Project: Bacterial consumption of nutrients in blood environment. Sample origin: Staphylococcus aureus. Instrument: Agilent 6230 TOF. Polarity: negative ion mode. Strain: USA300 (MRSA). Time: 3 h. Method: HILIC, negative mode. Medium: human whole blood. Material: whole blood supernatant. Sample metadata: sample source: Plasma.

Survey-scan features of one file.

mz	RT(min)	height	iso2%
271.983	0.72	8.6e4	-
399.947	0.72	6.1e4	-
401.945	0.72	4.3e4	24
203.000	0.74	4.7e5	-
452.059	0.74	2.0e5	47
204.984	0.74	1.1e5	-
647.339	0.74	8.1e4	18
520.166	0.74	6.6e4	34
307.049	0.74	6.3e4	-
215.003	0.74	3.8e4	-
187.005	0.75	1.5e7	7
172.990	0.75	1.3e6	6
1108.008	0.75	4.5e5	13
397.002	0.75	2.0e5	-
245.047	0.75	1.8e5	-
392.046	0.75	1.3e5	14
362.966	0.75	1.3e5	23
199.005	0.75	1.1e5	-
244.906	0.75	1.1e5	96
220.942	0.75	7.3e4	-
213.013	0.75	6.1e4	-
400.015	0.75	5.2e4	-
222.940	0.75	4.8e4	-
107.049	0.75	4.5e4	-
1093.992	0.75	4.4e4	-
412.979	0.75	4.3e4	-
212.001	0.77	3.8e5	-
230.012	0.77	1.3e5	-
369.171	0.77	6.9e4	-
367.157	0.77	5.3e4	-
421.998	0.77	4.7e4	21
273.006	0.77	3.9e4	-
512.267	0.79	8.5e4	10
510.252	0.79	4.0e4	-
244.958	0.82	5.0e4	-
178.841	0.84	1.8e5	100
375.020	0.84	1.6e5	13
498.006	0.84	7.2e4	-
496.008	0.84	6.1e4	-
266.962	0.84	4.3e4	-
498.095	0.84	4.1e4	19
241.756	0.85	9.4e4	-
243.755	0.85	7.4e4	-
504.172	0.87	5.4e5	24
490.156	0.87	1.5e5	19
529.167	0.89	3.8e4	19
398.080	0.90	1.5e5	-
396.083	0.90	1.4e5	-
999.920	0.92	5.4e4	109
124.982	0.94	4.0e5	-
982.989	0.95	2.0e5	-
593.474	0.97	3.3e5	-
159.970	0.97	1.3e5	-
591.457	0.97	1.3e5	-
575.461	0.97	1.0e5	-
671.386	0.97	9.7e4	-
573.446	0.97	8.0e4	-
647.383	0.97	7.8e4	-
447.341	0.97	7.6e4	-
653.386	0.97	7.2e4	-
629.444	0.97	5.5e4	-
611.446	0.97	4.9e4	-
209.806	0.97	4.3e4	-
589.442	0.97	4.3e4	-
675.412	0.99	4.1e5	69
595.491	0.99	3.6e5	13
619.351	0.99	2.8e5	64
673.399	0.99	2.6e5	-
539.428	0.99	2.2e5	-
547.291	0.99	1.9e5	-
545.279	0.99	1.8e5	-
537.412	0.99	1.7e5	-
617.340	0.99	1.6e5	-
527.266	0.99	1.5e5	-
529.276	0.99	1.3e5	-
655.387	0.99	1.2e5	-
657.398	0.99	1.2e5	-
543.270	0.99	1.2e5	-
549.300	0.99	1.1e5	-
135.968	0.99	1.0e5	-
563.289	0.99	1.0e5	-
573.307	0.99	1.0e5	-
599.324	0.99	9.9e4	-
256.876	0.99	9.4e4	-
601.338	0.99	9.3e4	-
503.337	0.99	9.2e4	-
591.321	0.99	9.1e4	76
525.255	0.99	9.0e4	-
571.299	0.99	9.0e4	-
254.879	0.99	9.0e4	-
575.319	0.99	8.7e4	-
463.340	0.99	8.6e4	-
465.353	0.99	8.6e4	-
501.328	0.99	8.5e4	-
153.017	0.99	8.5e4	-
519.267	0.99	8.3e4	-
565.298	0.99	8.2e4	38
637.381	0.99	8.1e4	95
659.409	0.99	7.5e4	42
254.980	0.99	7.5e4	-
